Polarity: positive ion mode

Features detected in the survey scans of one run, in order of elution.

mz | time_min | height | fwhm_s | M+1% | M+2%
939.282 | 2.61 | 4.2e3 | 2 | - | -
671.497 | 2.61 | 4.1e3 | 2 | - | -
594.814 | 2.61 | 3.8e3 | 3 | - | -
957.878 | 2.61 | 3.7e3 | 2 | - | -
694.927 | 2.61 | 3.7e3 | 2 | - | -
642.195 | 2.61 | 3.5e3 | 2 | - | -
642.907 | 2.61 | 3.4e3 | 2 | - | -
998.099 | 2.61 | 3.4e3 | 3 | - | -
899.072 | 2.61 | 3.4e3 | 2 | - | -
695.216 | 2.61 | 3.4e3 | 3 | - | -
715.934 | 2.61 | 3.3e3 | 2 | - | -
453.734 | 2.61 | 3.3e3 | 3 | - | -
899.265 | 2.61 | 3.3e3 | 2 | - | -
840.903 | 2.61 | 3.3e3 | 2 | - | -
586.933 | 2.61 | 3.1e3 | 1 | - | -
898.865 | 2.61 | 3.1e3 | 2 | - | -
642.482 | 2.62 | 9.2e3 | 2 | - | -
749.392 | 2.62 | 9.0e3 | 2 | - | -
448.187 | 2.62 | 8.5e3 | 2 | 63 | -
749.225 | 2.62 | 8.2e3 | 2 | 90 | -
399.522 | 2.62 | 6.7e3 | 2 | 72 | -
642.767 | 2.62 | 5.5e3 | 2 | - | -
431.260 | 2.62 | 3.7e3 | 2 | - | -
333.180 | 2.62 | 3.5e3 | 3 | - | -
830.092 | 2.62 | 3.3e3 | 3 | 148 | -
562.548 | 2.62 | 3.2e3 | 2 | - | -
749.060 | 2.62 | 3.2e3 | 2 | - | -
745.417 | 2.62 | 2.0e4 | 2 | 32 | -
392.189 | 2.62 | 6.7e3 | 2 | 40 | -
373.214 | 2.62 | 5.0e3 | 2 | - | -
573.815 | 2.62 | 4.9e3 | 2 | - | -
494.951 | 2.62 | 3.3e3 | 2 | 86 | -
680.930 | 2.62 | 3.2e3 | 2 | - | -
365.840 | 2.63 | 4.1e3 | 2 | - | -
681.069 | 2.63 | 4.0e3 | 2 | - | -
681.214 | 2.63 | 3.9e3 | 2 | - | -
681.355 | 2.63 | 3.4e3 | 3 | - | -
794.580 | 2.63 | 3.3e3 | 3 | - | -
596.065 | 2.63 | 3.2e3 | 3 | - | -
456.846 | 2.63 | 2.1e4 | 2 | - | -
457.047 | 2.63 | 1.4e4 | 2 | - | -
570.808 | 2.63 | 1.3e4 | 2 | - | -
574.695 | 2.63 | 6.3e3 | 2 | - | -
574.295 | 2.63 | 5.6e3 | 2 | - | -
571.303 | 2.63 | 4.3e3 | 3 | 29 | -
574.895 | 2.63 | 3.8e3 | 2 | - | -
717.863 | 2.63 | 3.4e3 | 2 | - | -
491.607 | 2.63 | 3.3e3 | 2 | 79 | -
760.402 | 2.63 | 3.1e3 | 2 | 134 | -
456.647 | 2.64 | 1.4e4 | 2 | - | -
570.554 | 2.64 | 1.1e4 | 2 | 73 | -
574.495 | 2.64 | 7.9e3 | 2 | - | -
677.639 | 2.64 | 6.4e3 | 2 | - | -
565.928 | 2.64 | 5.5e3 | 3 | - | -
790.074 | 2.64 | 4.9e3 | 3 | 109 | -
677.924 | 2.64 | 3.3e3 | 3 | - | -
320.124 | 2.64 | 9.9e3 | 2 | 18 | -
677.496 | 2.64 | 7.8e3 | 2 | - | -
239.969 | 2.64 | 7.1e3 | 3 | - | -
677.353 | 2.64 | 6.3e3 | 2 | - | -
790.244 | 2.64 | 5.8e3 | 2 | 74 | -
592.935 | 2.64 | 5.3e3 | 2 | - | -
646.772 | 2.64 | 5.0e3 | 3 | - | -
593.061 | 2.64 | 4.9e3 | 2 | - | -
592.809 | 2.64 | 4.8e3 | 2 | 51 | -
733.846 | 2.64 | 4.7e3 | 2 | 68 | -
646.626 | 2.64 | 4.5e3 | 3 | - | -
677.783 | 2.64 | 4.5e3 | 2 | - | -
646.485 | 2.64 | 4.1e3 | 2 | - | -
566.054 | 2.64 | 4.0e3 | 2 | - | -
508.102 | 2.64 | 3.9e3 | 1 | - | -
754.230 | 2.64 | 3.8e3 | 3 | 71 | -
593.188 | 2.64 | 3.8e3 | 2 | - | -
609.318 | 2.64 | 3.6e3 | 2 | - | -
565.801 | 2.64 | 3.4e3 | 2 | 57 | -
507.935 | 2.65 | 5.1e3 | 2 | 57 | -
609.520 | 2.65 | 3.3e3 | 2 | - | -
402.698 | 2.65 | 5.6e3 | 3 | 44 | -
366.902 | 2.65 | 4.3e3 | 2 | 64 | -
393.209 | 2.66 | 2.1e4 | 2 | - | -
371.226 | 2.66 | 9.6e3 | 2 | 22 | -
360.213 | 2.66 | 5.7e3 | 3 | - | -
332.216 | 2.66 | 3.6e3 | 2 | - | -
495.258 | 2.66 | 3.3e3 | 3 | - | -
388.254 | 2.67 | 2.0e4 | 2 | - | -
594.108 | 2.67 | 5.5e3 | 3 | - | -
593.708 | 2.67 | 4.8e3 | 2 | - | -
728.045 | 2.67 | 4.2e3 | 2 | 76 | -
727.876 | 2.67 | 3.2e3 | 3 | 99 | -
362.187 | 2.67 | 3.2e3 | 2 | 59 | -
593.908 | 2.67 | 7.3e3 | 2 | - | -
257.979 | 2.67 | 7.2e3 | 4 | - | -
449.938 | 2.67 | 3.6e3 | 3 | - | -
667.093 | 2.68 | 5.8e3 | 2 | - | -
494.269 | 2.68 | 5.2e3 | 2 | 40 | -
494.022 | 2.68 | 5.0e3 | 3 | 56 | -
368.697 | 2.68 | 4.3e3 | 3 | 45 | -
666.843 | 2.68 | 4.2e3 | 2 | 91 | -
658.354 | 2.68 | 3.2e3 | 2 | 92 | -
701.966 | 2.68 | 9.7e3 | 2 | - | -
701.767 | 2.68 | 9.1e3 | 2 | - | -
585.142 | 2.68 | 8.2e3 | 2 | - | -
584.974 | 2.68 | 8.2e3 | 2 | 69 | -
702.171 | 2.68 | 7.1e3 | 3 | - | -
702.366 | 2.68 | 5.1e3 | 3 | - | -
701.569 | 2.68 | 4.8e3 | 2 | 45 | -
585.473 | 2.68 | 3.8e3 | 2 | - | -
336.191 | 2.68 | 3.4e3 | 3 | - | -
584.807 | 2.69 | 4.3e3 | 2 | - | -
231.910 | 2.69 | 3.9e3 | 4 | - | -
387.157 | 2.69 | 3.9e3 | 2 | - | -
699.358 | 2.69 | 3.5e3 | 3 | 53 | -
414.741 | 2.69 | 3.2e3 | 3 | - | -
272.183 | 2.69 | 9.5e3 | 2 | - | -
215.125 | 2.69 | 9.4e3 | 4 | - | -
543.617 | 2.69 | 5.6e3 | 2 | 83 | -
450.501 | 2.70 | 9.5e3 | 3 | - | -
450.250 | 2.70 | 8.9e3 | 2 | 58 | -
272.186 | 2.70 | 8.7e3 | 2 | - | -
328.157 | 2.70 | 6.0e3 | 2 | 44 | -
599.999 | 2.70 | 4.7e3 | 2 | 102 | -
605.308 | 2.70 | 3.7e3 | 2 | 46 | -
544.291 | 2.70 | 3.4e3 | 2 | 55 | -
830.597 | 2.70 | 4.9e3 | 3 | - | -
787.120 | 2.70 | 4.3e3 | 2 | 134 | -
829.999 | 2.70 | 3.1e3 | 3 | - | -
948.964 | 2.71 | 1.5e4 | 3 | - | -
947.961 | 2.71 | 1.2e4 | 2 | - | -
766.563 | 2.71 | 1.1e4 | 2 | - | -
147.091 | 2.71 | 9.7e3 | 4 | 14 | -
957.949 | 2.71 | 7.0e3 | 2 | - | -
787.371 | 2.71 | 6.5e3 | 2 | 57 | -
830.400 | 2.71 | 5.8e3 | 3 | - | -
793.184 | 2.71 | 5.6e3 | 2 | - | -
766.964 | 2.71 | 5.3e3 | 2 | - | -
793.383 | 2.71 | 5.3e3 | 3 | - | -
830.201 | 2.71 | 4.7e3 | 3 | - | -
792.982 | 2.71 | 3.7e3 | 2 | 31 | -
330.204 | 2.71 | 3.7e3 | 3 | - | -
830.799 | 2.71 | 3.5e3 | 3 | - | -
541.283 | 2.71 | 3.3e3 | 3 | 65 | -
958.449 | 2.71 | 3.2e3 | 3 | - | -
759.373 | 2.71 | 2.3e4 | 2 | - | -
758.572 | 2.71 | 2.1e4 | 2 | 61 | -
766.361 | 2.71 | 7.6e3 | 3 | - | -
766.760 | 2.71 | 7.5e3 | 3 | - | -
506.626 | 2.71 | 6.0e3 | 3 | 80 | -
957.697 | 2.71 | 5.8e3 | 2 | 106 | -
437.864 | 2.71 | 5.1e3 | 2 | 62 | -
793.586 | 2.71 | 3.8e3 | 3 | - | -
346.198 | 2.72 | 6.0e3 | 2 | - | -
474.234 | 2.72 | 3.5e3 | 2 | 78 | -
516.307 | 2.73 | 7.4e3 | 2 | 52 | -
517.264 | 2.73 | 3.2e3 | 3 | 52 | -
578.802 | 2.73 | 9.5e3 | 2 | 71 | -
736.164 | 2.73 | 3.8e3 | 2 | - | -
735.962 | 2.73 | 3.5e3 | 2 | - | -
619.299 | 2.73 | 3.4e3 | 3 | 98 | -
491.931 | 2.74 | 1.1e4 | 2 | 73 | -
737.390 | 2.74 | 5.9e3 | 2 | 66 | -
403.208 | 2.74 | 3.3e3 | 2 | - | -
637.313 | 2.75 | 1.6e4 | 2 | 92 | -
574.323 | 2.75 | 1.0e4 | 2 | 94 | -
430.996 | 2.75 | 9.6e3 | 3 | - | -
413.882 | 2.75 | 8.0e3 | 2 | 64 | -
478.989 | 2.75 | 7.6e3 | 2 | - | -
456.684 | 2.75 | 4.8e3 | 2 | 48 | -
487.973 | 2.75 | 4.7e3 | 2 | 33 | -
487.724 | 2.75 | 4.4e3 | 2 | 74 | -
874.412 | 2.75 | 4.0e3 | 2 | - | -
620.316 | 2.75 | 3.9e3 | 3 | 69 | -
498.937 | 2.75 | 3.8e3 | 2 | 80 | -
557.264 | 2.75 | 3.4e3 | 2 | - | -
860.981 | 2.75 | 3.4e3 | 2 | 95 | -
688.357 | 2.75 | 3.4e3 | 2 | - | -
649.960 | 2.75 | 3.3e3 | 2 | 124 | -
400.582 | 2.75 | 3.2e3 | 2 | 57 | -
363.657 | 2.75 | 3.2e3 | 2 | - | -
538.532 | 2.75 | 2.4e4 | 2 | 79 | -
437.234 | 2.75 | 2.0e4 | 2 | 18 | -
539.282 | 2.75 | 8.6e3 | 2 | - | -
415.253 | 2.75 | 6.7e3 | 2 | - | -
506.270 | 2.75 | 5.7e3 | 4 | 65 | -
548.268 | 2.75 | 4.3e3 | 3 | - | -
431.246 | 2.76 | 1.1e4 | 3 | - | -
239.969 | 2.76 | 7.0e3 | 4 | 19 | -
717.707 | 2.76 | 7.0e3 | 2 | 115 | -
360.214 | 2.76 | 4.4e3 | 3 | - | -
506.520 | 2.76 | 3.2e3 | 3 | - | -
263.138 | 2.76 | 3.1e3 | 3 | - | -
300.199 | 2.76 | 1.1e4 | 2 | 38 | -
343.129 | 2.77 | 1.6e4 | 2 | 14 | -
257.979 | 2.77 | 6.8e3 | 2 | - | -
507.935 | 2.78 | 8.9e3 | 2 | 90 | -
381.204 | 2.78 | 6.5e3 | 2 | 39 | -
456.483 | 2.78 | 6.3e3 | 2 | - | -
381.454 | 2.78 | 4.2e3 | 2 | - | -
456.236 | 2.78 | 6.5e3 | 2 | - | -
397.231 | 2.78 | 4.4e3 | 3 | 52 | -
248.223 | 2.79 | 1.2e4 | 2 | - | -
